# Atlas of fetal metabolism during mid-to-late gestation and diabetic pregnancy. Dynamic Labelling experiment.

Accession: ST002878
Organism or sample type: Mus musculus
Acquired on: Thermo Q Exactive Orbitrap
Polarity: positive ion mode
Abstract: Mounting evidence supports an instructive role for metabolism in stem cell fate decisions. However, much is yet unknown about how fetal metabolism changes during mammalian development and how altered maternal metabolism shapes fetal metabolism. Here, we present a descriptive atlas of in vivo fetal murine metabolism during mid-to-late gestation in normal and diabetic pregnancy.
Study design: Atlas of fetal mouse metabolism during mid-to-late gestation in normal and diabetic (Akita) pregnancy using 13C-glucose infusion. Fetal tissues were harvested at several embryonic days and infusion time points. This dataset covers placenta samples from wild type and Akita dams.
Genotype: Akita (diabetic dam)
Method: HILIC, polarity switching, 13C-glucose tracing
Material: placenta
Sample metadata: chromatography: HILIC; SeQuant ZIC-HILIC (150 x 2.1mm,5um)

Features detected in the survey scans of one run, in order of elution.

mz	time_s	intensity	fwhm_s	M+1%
139.1225	869	3.3e3	67	-
187.1071	869	3.2e3	97	-
292.8749	869	3.0e3	37	-
243.9355	869	3.0e3	121	-
198.1231	869	3.0e3	184	-
250.9992	869	2.8e3	57	-
142.0051	869	2.7e3	37	-
87.0443	869	2.5e3	30	-
255.2306	869	2.5e3	50	-
291.1690	869	2.4e3	30	-
144.1127	872	4.8e4	23	-
234.1327	872	3.1e4	27	13
190.1312	872	2.9e4	23	-
198.1120	872	1.9e4	27	-
239.1686	872	1.9e4	27	-
211.1160	872	1.5e4	23	-
256.1759	872	1.4e4	27	-
131.1176	872	1.3e4	27	-
273.1409	872	1.2e4	23	-
112.0757	872	7.2e3	200	-
240.1527	872	5.9e3	27	-
265.1106	872	5.6e3	44	-
233.0973	872	5.1e3	13	-
146.9251	872	4.7e3	120	-
126.1023	872	4.6e3	37	-
158.1647	872	4.5e3	309	-
462.2453	872	3.7e3	27	-
128.0816	872	3.6e3	385	-
133.0856	872	3.3e3	70	-
195.1374	872	3.2e3	174	-
153.0654	872	2.9e3	71	-
78.9560	872	2.4e3	27	-
215.1382	875	2.7e4	23	-
254.1691	875	2.1e4	27	25
172.1074	875	1.3e4	23	-
189.1269	875	1.2e4	20	-
400.2214	875	8.1e3	30	-
216.1220	875	6.5e3	30	-
203.0520	875	5.1e3	71	-
221.1580	875	5.0e3	20	-
355.1319	875	4.3e3	17	-
149.1321	875	3.1e3	64	-
187.0960	875	2.7e3	104	-
156.1095	875	2.6e3	50	-
199.1433	875	2.5e3	84	-
72.0813	878	7.7e3	71	-
218.9356	878	5.7e3	266	-
252.1567	878	4.7e3	20	-
283.1738	878	4.4e3	591	-
212.1142	878	3.5e3	84	-
116.0980	878	3.3e3	13	-
89.1076	878	3.3e3	27	-
213.1840	878	3.0e3	34	-
120.0554	878	2.7e3	50	-
452.3193	878	2.3e3	24	-
140.9586	882	7.2e3	111	-
206.0664	882	2.8e3	17	-
84.0812	885	7.7e3	64	-
111.0917	885	3.4e3	144	-
188.1278	885	3.4e3	84	-
96.0446	885	2.9e3	74	-
391.9589	885	2.8e3	87	-
192.1224	889	4.7e3	27	-
253.1787	889	2.8e3	67	-
319.9369	889	2.3e3	71	-
396.9145	892	6.8e3	300	-
101.0792	892	2.2e3	44	-
252.6638	895	4.8e3	14	-
234.0884	895	3.2e3	71	-
271.2255	895	2.5e3	20	-
112.1082	902	6.8e3	64	-
252.1433	902	2.6e3	27	-
663.9647	902	2.6e3	27	-
354.2087	902	2.4e3	34	-
97.0762	902	2.4e3	31	-
182.1171	902	2.1e3	30	-
300.2006	902	2.1e3	27	-
113.1091	906	3.6e3	156	-
388.2521	906	2.1e3	24	-
316.1869	909	4.3e3	323	-
250.9992	909	2.6e3	63	-
279.1003	909	2.3e3	24	-
138.0910	912	2.6e3	44	-
652.8395	916	2.4e3	20	-
199.0957	919	2.9e3	130	-
206.0663	919	2.6e3	73	-
334.9594	919	2.6e3	27	-
177.1269	922	3.1e3	143	-
158.0960	922	2.5e3	63	-
78.9561	922	2.3e3	33	-
124.9373	922	2.3e3	44	-
460.8211	926	6.0e3	398	-
399.1426	926	3.5e3	157	-
255.2307	926	2.3e3	33	-
264.8881	926	2.3e3	36	-
318.9376	929	1.2e4	562	-
240.1698	929	3.5e3	174	-
110.1046	929	3.2e3	163	-
112.1173	932	2.8e3	63	-
105.0700	932	2.5e3	113	-
